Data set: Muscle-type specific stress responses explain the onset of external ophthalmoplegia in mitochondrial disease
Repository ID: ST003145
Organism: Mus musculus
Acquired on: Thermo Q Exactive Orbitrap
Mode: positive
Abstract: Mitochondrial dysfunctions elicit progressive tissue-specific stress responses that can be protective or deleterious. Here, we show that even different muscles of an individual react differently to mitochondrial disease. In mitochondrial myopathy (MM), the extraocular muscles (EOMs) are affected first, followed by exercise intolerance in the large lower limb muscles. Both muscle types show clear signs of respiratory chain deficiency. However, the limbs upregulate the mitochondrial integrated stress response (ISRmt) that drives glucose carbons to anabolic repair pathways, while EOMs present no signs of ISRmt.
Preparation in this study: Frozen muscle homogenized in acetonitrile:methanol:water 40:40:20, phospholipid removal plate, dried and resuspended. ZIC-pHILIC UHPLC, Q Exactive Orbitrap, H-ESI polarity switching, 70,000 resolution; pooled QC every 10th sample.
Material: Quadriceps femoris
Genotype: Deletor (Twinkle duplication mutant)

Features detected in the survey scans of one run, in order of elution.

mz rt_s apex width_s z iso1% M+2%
182.102 423 6.9e5 16 - - -
137.039 423 5.4e5 7 - - -
70.065 423 3.9e5 17 - - -
166.107 423 3.4e5 7 - - -
351.008 423 2.9e5 9 - - -
331.024 423 2.7e5 21 - - -
326.254 423 2.7e5 10 - - -
74.097 424 2.9e6 55 - - -
82.053 424 2.8e6 87 - - -
64.016 424 2.7e6 9 - - -
72.081 424 1.3e6 10 - - -
141.084 424 1.3e6 24 - - -
85.028 424 5.3e5 14 - - -
136.022 424 5.2e5 44 - - -
138.066 424 3.7e5 43 - - -
292.067 424 3.6e5 16 - - -
170.970 424 3.6e5 10 - - -
218.966 424 3.1e5 19 - - -
95.060 424 2.5e5 6 - - -
112.087 424 1.8e5 12 - - -
137.040 425 1.4e6 13 - - -
150.051 425 7.8e5 9 - - -
119.035 425 7.1e5 7 - - -
137.054 425 7.0e5 16 - - -
375.052 425 4.2e5 17 - - -
274.052 425 3.3e5 12 - - -
252.119 425 3.3e5 10 - - -
160.062 425 1.9e5 14 - - -
114.091 425 1.9e5 35 - - -
57.034 425 1.7e5 7 - - -
56.050 426 1.0e6 14 - - -
159.028 426 8.3e5 16 - - -
310.045 426 4.2e5 19 - - -
189.076 426 1.9e5 10 - - -
354.989 426 1.6e5 17 - - -
332.097 427 1.9e6 19 1 21 -
270.085 427 1.2e6 15 - - -
150.052 427 1.1e6 10 - - -
151.058 427 9.2e5 10 - - -
150.064 427 8.3e5 12 - - -
581.133 427 6.5e5 15 - - -
221.113 427 5.8e5 13 - - -
330.029 427 4.7e5 20 - - -
148.043 427 4.0e5 13 - - -
310.176 427 3.8e5 45 - - -
361.146 427 3.8e5 13 - - -
158.154 427 3.7e5 61 - - -
178.072 427 3.1e5 15 - - -
398.167 427 2.6e5 19 - - -
150.010 427 2.3e5 12 - - -
246.130 427 2.3e5 14 - - -
59.684 427 2.3e5 9 - - -
74.024 427 2.1e5 13 - - -
73.028 427 2.1e5 12 - - -
62.127 427 2.1e5 7 - - -
214.099 427 1.7e5 23 - - -
55.029 427 1.6e5 14 - - -
222.125 429 1.5e6 14 1 14 -
61.011 429 1.0e6 13 - - -
194.022 429 9.7e5 14 - - -
186.074 429 9.1e5 17 - - -
87.026 429 7.2e5 10 - - -
134.031 429 6.3e5 9 - - -
242.158 429 6.0e5 70 - - -
352.992 429 4.9e5 24 - - -
195.123 429 4.4e5 43 - - -
105.037 429 3.3e5 12 - - -
59.684 429 3.0e5 10 - - -
166.053 429 3.0e5 13 - - -
462.103 429 2.5e5 13 - - -
166.096 429 2.4e5 7 - - -
165.076 429 1.9e5 13 - - -
484.085 429 1.8e5 7 - - -
372.151 430 5.4e5 20 - - -
597.106 430 5.0e5 13 - - -
491.253 430 4.8e5 13 - - -
209.996 430 3.0e5 14 - - -
67.271 430 1.5e5 14 - - -
329.026 431 2.9e6 20 - - -
269.103 431 6.8e5 12 - - -
84.081 431 4.9e5 16 - - -
249.989 431 4.8e5 15 - - -
133.038 431 4.2e5 10 - - -
202.048 431 3.0e5 26 - - -
201.087 431 3.0e5 14 - - -
137.057 431 2.3e5 14 - - -
480.176 431 2.0e5 14 - - -
269.207 431 1.9e5 14 - - -
187.058 431 1.9e5 7 - - -
194.085 432 1.9e6 43 - - -
137.051 432 1.7e6 15 - - -
165.095 432 1.5e6 19 - - -
391.026 432 7.4e5 20 - - -
314.146 432 5.2e5 19 - - -
326.160 432 4.8e5 16 - - -
249.146 432 3.8e5 20 - - -
175.071 432 2.7e5 13 - - -
151.097 432 2.0e5 33 - - -
214.127 432 1.7e5 26 - - -
345.000 433 6.4e5 16 - - -
413.008 433 4.3e5 22 - - -
196.984 433 4.3e5 19 - - -
234.015 433 3.5e5 15 - - -
133.037 433 3.4e5 6 - - -
119.016 433 3.2e5 12 - - -
203.032 433 2.4e5 15 - - -
212.958 433 2.1e5 15 - - -
500.059 433 1.8e5 6 - - -
407.000 434 3.4e5 17 - - -
247.093 434 2.5e5 8 - - -
369.018 434 1.6e5 7 - - -
64.016 436 2.1e6 6 - - -
366.982 436 2.8e5 6 - - -
202.992 436 2.2e5 8 - - -
114.055 436 2.1e5 8 - - -
265.963 436 2.0e5 8 - - -
326.254 436 1.9e5 64 - - -
234.077 437 1.6e6 23 1 8 -
213.123 437 1.6e6 41 - - -
190.107 437 1.4e6 84 - - -
62.982 437 1.2e6 19 - - -
176.128 437 6.9e5 15 - - -
193.144 437 4.1e5 90 - - -
174.149 437 3.7e5 19 - - -
299.112 437 3.5e5 12 - - -
428.982 437 2.5e5 13 - - -
157.097 437 2.4e5 17 - - -
187.037 437 2.2e5 8 - - -
209.069 437 2.1e5 36 - - -
229.247 437 2.0e5 12 - - -
212.104 437 2.0e5 8 - - -
218.114 437 1.7e5 7 - - -
307.176 437 1.6e5 17 - - -
201.123 438 4.0e5 13 - - -
136.043 438 2.7e5 10 - - -
59.061 439 7.4e5 28 - - -
272.124 439 2.7e5 13 - - -
270.145 439 2.3e5 12 - - -
283.138 439 2.3e5 12 - - -
261.156 439 1.6e5 7 - - -
239.139 440 1.2e6 79 - - -
132.077 440 9.5e5 5 - - -
173.042 440 2.9e5 14 - - -
250.892 440 1.7e5 14 - - -
209.103 440 1.7e5 9 - - -
149.023 440 1.6e5 12 - - -
175.002 440 1.6e5 8 - - -
146.081 441 9.6e5 17 - - -
184.920 441 4.2e5 22 - - -
217.107 441 2.6e5 44 - - -
155.054 441 2.0e5 12 - - -
156.077 441 2.0e5 21 - - -
167.107 441 1.7e5 23 - - -
199.064 443 1.7e5 15 - - -
128.071 444 3.3e5 20 - - -
189.016 444 1.6e5 16 - - -
146.060 445 8.7e5 5 - - -
171.028 445 3.8e5 12 - - -
203.139 445 1.8e5 14 - - -
222.149 445 1.6e5 19 - - -
64.016 446 2.4e6 23 - - -
229.145 446 7.8e5 39 - - -
72.081 446 4.4e5 8 - - -
118.065 446 4.1e5 14 - - -
80.954 446 3.8e5 15 - - -
146.926 446 3.5e5 16 - - -
130.065 446 2.3e5 13 - - -
143.073 446 2.2e5 7 - - -
111.055 446 1.7e5 13 - - -
329.005 446 1.6e5 57 - - -
102.066 446 1.6e5 15 - - -
287.017 447 3.7e5 14 - - -
140.062 447 2.4e5 10 - - -
266.866 447 2.2e5 28 - - -
302.991 448 5.5e5 14 - - -
416.185 448 2.5e5 7 - - -
266.054 448 1.7e5 10 - - -
120.066 448 1.5e5 15 - - -
249.061 450 5.1e5 13 - - -
336.159 450 4.1e5 36 - - -
176.011 450 2.9e5 14 - - -
246.134 450 2.3e5 9 - - -
206.095 450 2.0e5 13 - - -
409.187 450 1.7e5 9 - - -
287.135 451 2.5e6 14 1 11 -
146.060 451 1.5e6 12 1 10 -
265.035 451 1.4e6 14 1 12 9
243.053 451 1.3e6 13 1 16 -
281.009 451 1.2e6 14 1 12 14
144.081 451 1.1e6 13 - - -
159.092 451 9.8e5 13 - - -
140.143 451 9.1e5 30 - - -
182.048 451 8.8e5 12 - - -
286.115 451 7.8e5 24 - - -
231.160 451 7.4e5 97 - - -
171.149 451 7.3e5 91 - - -
132.081 451 5.3e5 13 - - -
229.140 451 4.9e5 44 - - -
147.077 451 4.2e5 15 - - -
121.040 451 4.0e5 12 - - -
72.081 451 3.7e5 6 - - -
229.064 451 3.2e5 7 - - -
227.079 451 3.1e5 9 - - -
160.037 451 2.8e5 7 - - -
140.047 451 2.7e5 8 - - -
182.093 451 2.5e5 13 - - -
240.143 451 2.2e5 31 - - -
174.113 451 2.1e5 15 - - -
229.250 451 1.8e5 7 - - -
196.170 451 1.5e5 43 - - -
126.055 451 1.5e5 23 - - -
229.181 451 1.5e5 8 - - -
170.060 452 8.5e5 13 1 15 -
405.142 452 2.9e5 8 - - -
298.151 453 7.0e5 14 1 16 -
261.145 453 4.2e5 9 - - -
162.076 453 2.5e5 13 - - -
286.661 453 1.6e5 12 - - -
400.244 453 1.5e5 6 - - -
239.008 454 2.7e6 12 1 6 7
223.034 454 2.6e6 12 1 7 -
260.990 454 1.7e6 13 - - -
245.016 454 5.9e5 8 - - -
298.946 454 3.8e5 9 - - -
225.132 454 3.3e5 51 - - -
318.965 454 2.7e5 13 - - -
218.079 454 2.5e5 12 - - -
160.076 454 1.7e5 14 - - -
142.065 454 1.7e5 14 - - -
360.947 454 1.5e5 8 - - -
384.188 454 1.5e5 20 - - -
551.183 454 1.5e5 15 - - -
276.964 455 1.5e6 12 1 6 15
314.920 455 2.2e5 9 - - -
401.097 455 2.0e5 7 - - -
119.070 455 2.0e5 12 - - -
339.213 455 1.8e5 13 - - -
208.133 455 1.8e5 16 - - -
101.060 455 1.6e5 10 - - -
146.980 455 1.6e5 39 - - -
99.080 457 2.2e6 7 - - -
59.061 457 9.3e5 19 - - -
282.972 457 1.5e5 12 - - -
384.295 458 1.6e5 43 - - -
376.920 458 1.5e5 9 - - -
262.069 459 2.2e6 20 1 11 -
255.145 459 1.6e6 20 1 13 -
257.124 459 8.8e5 19 1 14 -
229.164 459 7.3e5 41 - - -
200.894 459 7.3e5 43 - - -
246.095 459 7.2e5 15 - - -
116.112 459 4.7e5 7 - - -
205.118 459 3.0e5 15 - - -
236.149 459 2.0e5 13 - - -
59.069 460 3.6e5 16 - - -
229.170 460 3.4e5 71 - - -
220.118 461 4.0e5 14 - - -
202.892 461 2.1e5 9 - - -
194.048 461 1.9e5 15 - - -
161.905 461 1.5e5 29 - - -
59.061 462 7.2e5 8 - - -
326.642 462 2.6e5 14 - - -
258.108 462 1.6e5 15 - - -
162.113 464 6.0e5 29 - - -
188.092 464 2.6e5 13 - - -
229.060 464 1.7e5 35 - - -
96.928 465 2.7e6 12 - - -
61.040 465 2.4e6 8 - - -
74.071 465 2.2e6 49 - - -
81.045 465 1.1e6 57 - - -
100.076 465 1.0e6 50 - - -
79.990 465 9.8e5 13 - - -
84.911 465 8.3e5 51 - - -
97.040 465 7.6e5 22 - - -
122.946 465 6.3e5 46 - - -
117.104 465 4.7e5 12 - - -
282.840 465 4.5e5 35 - - -
138.066 465 4.2e5 11 - - -
69.045 465 3.9e5 49 - - -
144.982 465 3.3e5 83 - - -
112.087 465 3.1e5 21 - - -
124.059 465 2.6e5 64 - - -
180.087 465 2.1e5 15 - - -
175.071 465 1.7e5 15 - - -
130.061 465 1.6e5 13 - - -
123.079 465 1.6e5 5 - - -
182.102 465 1.6e5 23 - - -
178.084 465 1.5e5 12 - - -
136.062 465 1.5e5 46 - - -
72.081 466 5.5e5 6 - - -
70.065 466 3.1e5 13 - - -
163.133 466 2.9e5 62 - - -
284.134 467 8.4e5 13 - - -
264.067 467 1.9e5 20 - - -
224.128 468 2.4e6 44 - - -
295.129 468 3.3e5 14 - - -
129.102 468 1.6e5 15 - - -
359.192 469 1.9e5 9 - - -
305.064 469 1.7e5 12 - - -
204.134 471 2.1e5 21 - - -
228.953 472 1.4e6 12 - - -
487.179 472 1.3e6 9 1 25 -
177.087 472 1.2e6 19 - - -
320.005 472 1.1e6 12 1 13 19
266.075 472 9.4e5 12 - - -
250.934 472 8.7e5 11 - - -
222.113 472 7.3e5 26 - - -
212.979 472 7.0e5 11 - - -
300.192 472 6.6e5 26 - - -
153.041 472 5.1e5 13 - - -
188.128 472 4.9e5 15 - - -
304.031 472 4.8e5 13 - - -
246.079 472 4.5e5 13 - - -
228.069 472 4.2e5 13 - - -
186.185 472 3.8e5 29 - - -
74.024 472 2.9e5 11 - - -
265.138 472 2.6e5 15 - - -
230.951 472 1.9e5 12 - - -
493.136 472 1.7e5 11 - - -
455.180 472 1.7e5 13 - - -
271.140 472 1.6e5 7 - - -
148.097 473 2.7e6 13 1 6 -
134.118 473 2.4e6 32 1 6 -
367.144 473 1.8e6 13 1 20 -
266.908 473 1.8e6 12 - - -
162.900 473 1.8e6 53 - - -
178.107 473 7.6e5 11 - - -
190.997 473 5.5e5 12 - - -
268.907 473 4.2e5 8 - - -
189.124 473 4.1e5 12 - - -
172.116 473 3.9e5 97 - - -
252.049 473 3.8e5 41 - - -
286.176 473 3.4e5 43 - - -
204.087 473 3.2e5 26 - - -
155.010 473 3.1e5 11 - - -
176.867 473 2.3e5 9 - - -
245.090 473 2.3e5 11 - - -
230.922 473 2.1e5 9 - - -
248.095 473 1.7e5 11 - - -
205.101 473 1.6e5 6 - - -
104.068 474 2.9e5 13 - - -
218.114 476 1.3e6 14 - - -
127.050 476 1.1e6 11 1 6 -
215.139 476 4.4e5 12 - - -
293.161 476 3.3e5 13 - - -
160.043 476 1.9e5 18 - - -
218.175 476 1.8e5 26 - - -
201.087 476 1.8e5 19 - - -
58.065 478 2.1e6 8 - - -
281.153 478 5.6e5 13 1 18 -
232.041 478 4.3e5 44 - - -
88.076 478 3.7e5 41 - - -
150.058 478 3.1e5 14 - - -
200.103 478 3.1e5 15 - - -
105.068 478 1.6e5 11 - - -
285.156 479 6.6e5 13 1 17 -
256.070 479 2.1e5 15 - - -
211.119 479 2.0e5 18 - - -
260.053 480 2.8e5 19 - - -
322.858 480 1.9e5 47 - - -
459.245 480 1.9e5 8 - - -
156.042 480 1.6e5 6 - - -
686.353 480 1.6e5 11 - - -
118.082 481 1.1e6 8 - - -
118.090 481 9.1e5 12 - - -
55.055 481 5.1e5 5 - - -
86.060 481 3.8e5 44 - - -
86.909 481 3.1e5 50 - - -
118.078 481 2.5e5 13 - - -
196.097 481 2.1e5 13 - - -
118.073 481 2.1e5 6 - - -
198.043 481 1.7e5 25 - - -
118.082 482 1.3e6 12 - - -
119.083 482 6.7e5 6 - - -
118.122 482 3.4e5 11 - - -
320.989 482 3.3e5 7 - - -
72.078 482 2.5e5 5 - - -
302.980 482 2.1e5 12 - - -
265.024 482 2.0e5 9 - - -
159.113 483 6.2e5 13 1 9 -
164.074 483 3.1e5 14 - - -
297.156 483 2.9e5 16 - - -
356.218 483 2.8e5 11 - - -
178.024 483 1.5e5 9 - - -
263.072 483 1.5e5 15 - - -
249.965 485 9.7e5 13 - - -
233.991 485 7.4e5 11 - - -
193.998 485 7.0e5 11 - - -
55.055 485 5.3e5 7 - - -
96.081 485 3.7e5 11 - - -
147.048 485 2.2e5 11 - - -
176.128 486 1.0e6 25 - - -
176.867 486 3.5e5 21 - - -
251.963 486 2.1e5 12 - - -
134.081 486 1.7e5 16 - - -
191.111 486 1.7e5 13 - - -
264.067 486 1.7e5 12 - - -
80.050 486 1.6e5 11 - - -
262.069 487 1.7e6 13 - - -
184.064 487 1.6e6 12 1 7 -
